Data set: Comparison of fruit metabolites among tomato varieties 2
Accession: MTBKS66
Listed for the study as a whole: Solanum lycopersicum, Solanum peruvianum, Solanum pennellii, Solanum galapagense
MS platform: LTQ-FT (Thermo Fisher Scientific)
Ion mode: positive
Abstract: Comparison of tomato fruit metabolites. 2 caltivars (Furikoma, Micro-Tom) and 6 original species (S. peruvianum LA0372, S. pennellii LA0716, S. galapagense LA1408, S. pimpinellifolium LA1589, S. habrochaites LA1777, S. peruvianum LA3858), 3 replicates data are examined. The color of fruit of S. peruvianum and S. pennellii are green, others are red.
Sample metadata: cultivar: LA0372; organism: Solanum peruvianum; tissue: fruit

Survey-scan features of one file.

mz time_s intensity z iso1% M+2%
609.301 2886 1.1e4 - - -
1123.604 2886 7.1e3 - - -
1254.534 2888 1.4e4 - - -
237.187 2888 6.9e3 - - -
235.214 2888 4.2e3 - - -
553.263 2895 1.3e4 - - -
818.916 2899 1.3e4 - - -
378.045 2901 8.0e3 - - -
308.001 2902 2.3e4 - - -
470.358 2902 1.1e4 - - -
380.037 2902 7.8e3 - - -
610.213 2904 6.5e3 - - -
1125.643 2908 9.5e3 - - -
611.276 2908 7.3e3 - - -
783.555 2910 1.8e4 - - -
469.347 2915 5.8e3 - - -
266.233 2917 1.7e4 - - -
796.588 2917 1.2e4 - - -
541.274 2917 7.4e3 - - -
309.998 2919 2.4e4 - - -
1271.733 2919 1.0e4 - - -
570.458 2919 8.7e3 - - -
553.597 2920 1.1e4 - - -
810.436 2920 7.6e3 - - -
1102.664 2920 7.4e3 - - -
236.178 2920 6.3e3 - - -
381.036 2922 2.4e4 - - -
308.001 2922 2.4e4 - - -
780.537 2922 6.9e3 - - -
309.998 2924 2.0e4 - - -
1254.539 2926 1.1e4 - - -
810.382 2928 1.2e4 - - -
540.623 2928 5.2e3 - - -
658.511 2931 1.4e4 - - -
783.591 2931 7.4e3 - - -
378.020 2933 6.9e3 - - -
810.437 2935 8.4e3 - - -
746.565 2938 1.1e4 - - -
470.358 2938 1.0e4 - - -
609.241 2938 8.2e3 - - -
